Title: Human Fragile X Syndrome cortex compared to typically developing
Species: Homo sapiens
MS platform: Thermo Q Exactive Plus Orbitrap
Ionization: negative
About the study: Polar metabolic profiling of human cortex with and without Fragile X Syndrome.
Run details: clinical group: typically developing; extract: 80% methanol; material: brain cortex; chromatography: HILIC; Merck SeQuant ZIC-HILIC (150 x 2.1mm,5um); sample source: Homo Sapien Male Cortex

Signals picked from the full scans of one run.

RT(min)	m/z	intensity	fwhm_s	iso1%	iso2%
8.02	228.009	1.6e5	20	-	-
8.02	112.987	1.3e5	31	-	-
8.02	159.066	1.3e5	46	-	-
8.02	230.019	1.0e5	20	-	-
8.02	211.001	1.0e5	17	-	-
8.02	206.030	8.9e4	82	-	-
8.02	168.042	7.2e4	10	-	-
8.02	229.000	5.9e4	11	-	-
8.02	343.051	5.1e4	28	-	-
8.03	347.075	8.2e4	17	-	-
8.03	322.095	3.8e4	7	-	-
8.05	319.100	3.4e5	20	21	-
8.05	134.864	3.2e5	29	-	-
8.05	428.109	3.0e5	15	-	-
8.05	187.097	2.9e5	60	-	-
8.05	232.082	2.3e5	16	15	-
8.05	85.028	2.2e5	39	-	-
8.05	229.997	1.1e5	14	-	-
8.05	213.017	1.0e5	23	-	-
8.05	317.112	9.2e4	14	23	-
8.05	130.050	8.8e4	17	-	-
8.05	190.017	8.6e4	16	-	-
8.05	213.088	7.7e4	30	-	-
8.05	204.033	6.9e4	11	-	-
8.05	206.049	6.3e4	31	-	-
8.05	443.122	5.6e4	11	-	-
8.05	160.061	5.5e4	14	-	-
8.05	442.125	5.0e4	17	-	-
8.05	311.136	4.8e4	19	-	-
8.05	816.351	4.6e4	10	-	-
8.05	300.085	4.5e4	17	-	-
8.05	255.032	4.5e4	4	-	-
8.05	242.069	4.4e4	11	-	-
8.05	104.034	3.7e4	10	-	-
8.05	293.075	2.9e5	14	17	37
8.05	554.212	2.6e5	11	18	31
8.05	292.085	1.2e5	10	-	-
8.05	424.033	1.1e5	13	-	-
8.05	423.142	8.7e4	10	-	-
8.05	511.102	5.2e4	17	-	-
8.05	682.242	5.0e4	14	-	-
8.05	305.099	4.6e4	14	-	-
8.05	242.067	4.5e4	15	-	-
8.05	242.090	3.6e4	16	-	-
8.07	127.050	2.9e5	6	-	-
8.07	302.101	2.9e5	19	15	-
8.07	132.056	2.3e5	10	-	-
8.07	136.051	1.6e5	14	-	-
8.07	83.024	1.6e5	4	-	-
8.07	198.025	1.5e5	23	-	-
8.07	167.011	8.8e4	21	-	-
8.07	284.089	7.6e4	13	15	-
8.07	197.055	7.3e4	21	-	-
8.07	170.998	7.3e4	20	-	-
8.07	165.032	7.1e4	6	-	-
8.07	130.055	7.0e4	10	-	-
8.07	81.044	5.9e4	9	-	-
8.07	412.115	5.9e4	16	-	-
8.07	396.046	5.3e4	14	40	43
8.07	151.016	4.6e4	6	-	-
8.07	282.092	4.5e4	21	-	-
8.07	245.958	4.4e4	14	-	-
8.07	413.111	2.6e5	13	17	-
8.07	238.075	5.5e4	11	-	-
8.09	145.050	9.1e4	7	-	-
8.09	158.081	5.7e4	23	-	-
8.09	229.001	5.4e4	4	-	-
8.09	324.058	4.2e4	13	-	-
8.12	168.035	2.3e5	13	-	-
8.12	188.020	1.8e5	14	-	-
8.12	124.987	1.1e5	31	-	-
8.12	365.052	8.9e4	18	-	-
8.12	142.050	8.9e4	16	-	-
8.12	559.248	8.7e4	9	-	-
8.12	369.084	8.5e4	11	-	-
8.12	201.040	7.9e4	16	-	-
8.12	338.078	7.3e4	10	-	-
8.12	299.106	6.3e4	11	-	-
8.12	107.049	4.5e4	16	-	-
8.12	376.119	4.3e4	20	-	-
8.12	94.029	3.9e4	13	-	-
8.12	339.074	2.3e5	9	12	-
8.12	644.269	1.2e5	13	25	-
8.12	690.317	6.3e4	11	29	30
8.12	345.142	3.9e4	18	-	-
8.14	297.108	1.3e5	10	-	-
8.14	793.173	9.7e4	23	-	-
8.14	247.059	9.3e4	10	-	-
8.14	218.078	8.0e4	21	-	-
8.14	775.338	3.9e4	6	-	-
8.15	268.018	6.1e4	16	-	-
8.15	384.154	4.3e4	16	-	-
8.16	147.029	2.5e5	43	-	-
8.16	269.014	2.4e5	13	-	-
8.16	263.071	2.0e5	24	-	-
8.16	649.305	1.3e5	10	27	6
8.16	186.019	6.3e4	16	-	-
8.16	220.071	5.8e4	3	-	-
8.16	189.131	4.5e4	6	-	-
8.19	152.043	2.7e5	18	-	-
